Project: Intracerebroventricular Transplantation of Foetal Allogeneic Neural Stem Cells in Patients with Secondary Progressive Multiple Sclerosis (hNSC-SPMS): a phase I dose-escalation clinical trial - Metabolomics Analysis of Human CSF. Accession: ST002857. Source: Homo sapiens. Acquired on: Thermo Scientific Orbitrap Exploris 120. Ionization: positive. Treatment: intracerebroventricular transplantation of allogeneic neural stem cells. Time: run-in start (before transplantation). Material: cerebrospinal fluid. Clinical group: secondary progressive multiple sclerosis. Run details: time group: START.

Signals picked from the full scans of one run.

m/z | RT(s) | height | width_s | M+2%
786.748 | 109 | 4.0e5 | 1 | -
834.921 | 109 | 3.7e5 | 1 | -
890.514 | 109 | 3.7e5 | 1 | -
891.314 | 109 | 3.1e5 | 1 | -
954.265 | 109 | 3.1e5 | 1 | -
890.314 | 109 | 2.9e5 | 1 | -
954.978 | 109 | 2.7e5 | 1 | -
890.713 | 109 | 2.5e5 | 1 | -
834.858 | 109 | 2.5e5 | 1 | -
892.580 | 109 | 2.4e5 | 1 | -
892.713 | 109 | 2.4e5 | 1 | -
954.193 | 109 | 2.4e5 | 1 | -
835.669 | 109 | 2.3e5 | 1 | -
836.980 | 109 | 2.3e5 | 1 | -
891.846 | 109 | 2.2e5 | 1 | -
956.406 | 109 | 2.1e5 | 1 | -
836.794 | 109 | 2.0e5 | 1 | -
954.335 | 109 | 1.9e5 | 1 | -
785.749 | 109 | 1.8e5 | 1 | -
956.263 | 109 | 1.7e5 | 1 | -
743.096 | 109 | 1.6e5 | 1 | -
834.670 | 109 | 1.6e5 | 1 | -
956.548 | 109 | 1.6e5 | 1 | 35
956.334 | 109 | 1.5e5 | 1 | -
892.914 | 109 | 1.5e5 | 1 | -
787.631 | 109 | 1.4e5 | 1 | -
890.247 | 109 | 1.4e5 | 1 | -
786.043 | 109 | 1.4e5 | 1 | -
837.044 | 109 | 1.4e5 | 1 | -
787.689 | 109 | 1.4e5 | 1 | -
893.113 | 109 | 1.3e5 | 1 | -
787.571 | 109 | 1.3e5 | 1 | -
957.478 | 109 | 1.2e5 | 2 | -
934.827 | 109 | 9.7e4 | 1 | -
893.646 | 109 | 9.2e4 | 1 | -
957.621 | 109 | 7.2e4 | 2 | -
884.778 | 109 | 6.6e4 | 2 | -
895.045 | 109 | 6.2e4 | 1 | -
894.844 | 109 | 5.8e4 | 1 | -
830.415 | 109 | 3.8e4 | 2 | -
414.159 | 109 | 1.2e5 | 1 | -
893.779 | 109 | 1.1e5 | 1 | -
837.919 | 109 | 1.1e5 | 1 | -
957.834 | 109 | 7.7e4 | 2 | -
353.649 | 109 | 7.0e4 | 1 | -
893.513 | 109 | 6.9e4 | 2 | -
958.689 | 109 | 6.1e4 | 1 | -
838.792 | 110 | 6.2e4 | 2 | -
195.088 | 110 | 6.9e5 | 1 | -
102.034 | 110 | 4.0e5 | 9 | -
114.092 | 110 | 2.2e5 | 1 | -
459.257 | 110 | 1.6e5 | 2 | -
894.647 | 110 | 5.5e4 | 1 | -
437.275 | 110 | 5.4e4 | 1 | -
215.125 | 110 | 3.2e5 | 1 | -
189.149 | 110 | 1.3e5 | 1 | -
171.993 | 110 | 1.3e5 | 5 | -
253.141 | 110 | 9.3e4 | 2 | -
158.118 | 110 | 8.9e4 | 1 | -
153.127 | 110 | 6.6e4 | 1 | -
130.967 | 110 | 6.6e4 | 4 | -
257.172 | 110 | 6.4e4 | 1 | -
148.977 | 110 | 4.9e4 | 1 | -
156.966 | 110 | 4.3e4 | 2 | -
163.039 | 110 | 4.6e5 | 1 | -
211.130 | 110 | 3.5e5 | 2 | -
186.956 | 110 | 2.9e5 | 4 | -
171.138 | 110 | 2.3e5 | 1 | -
99.014 | 110 | 2.3e5 | 1 | -
199.988 | 110 | 2.0e5 | 5 | -
176.972 | 110 | 1.5e5 | 4 | -
158.003 | 110 | 9.8e4 | 4 | -
239.175 | 110 | 9.7e4 | 1 | -
170.118 | 110 | 9.1e4 | 1 | -
314.277 | 110 | 7.8e4 | 14 | -
151.950 | 110 | 7.8e4 | 7 | -
170.469 | 110 | 7.0e4 | 8 | -
158.081 | 110 | 4.3e4 | 12 | -
95.061 | 111 | 2.4e5 | 4 | -
115.076 | 111 | 1.4e5 | 1 | -
169.084 | 111 | 1.3e5 | 1 | -
283.188 | 111 | 1.3e5 | 2 | -
255.157 | 111 | 1.2e5 | 2 | -
121.065 | 111 | 9.7e4 | 10 | -
115.039 | 111 | 4.6e4 | 9 | -
331.284 | 111 | 7.0e5 | 19 | -
213.142 | 111 | 6.2e5 | 2 | -
385.220 | 111 | 6.1e5 | 1 | -
463.131 | 111 | 5.4e5 | 15 | -
363.238 | 111 | 4.4e5 | 1 | -
269.172 | 111 | 2.8e5 | 1 | -
111.522 | 111 | 2.1e5 | 15 | -
192.976 | 111 | 1.4e5 | 7 | -
211.169 | 111 | 9.6e4 | 1 | -
448.291 | 111 | 9.2e4 | 6 | -
267.120 | 111 | 8.6e4 | 2 | -
389.112 | 111 | 8.2e4 | 15 | -
143.034 | 111 | 7.2e4 | 8 | -
269.139 | 111 | 7.1e4 | 3 | -
185.080 | 111 | 6.5e4 | 2 | -
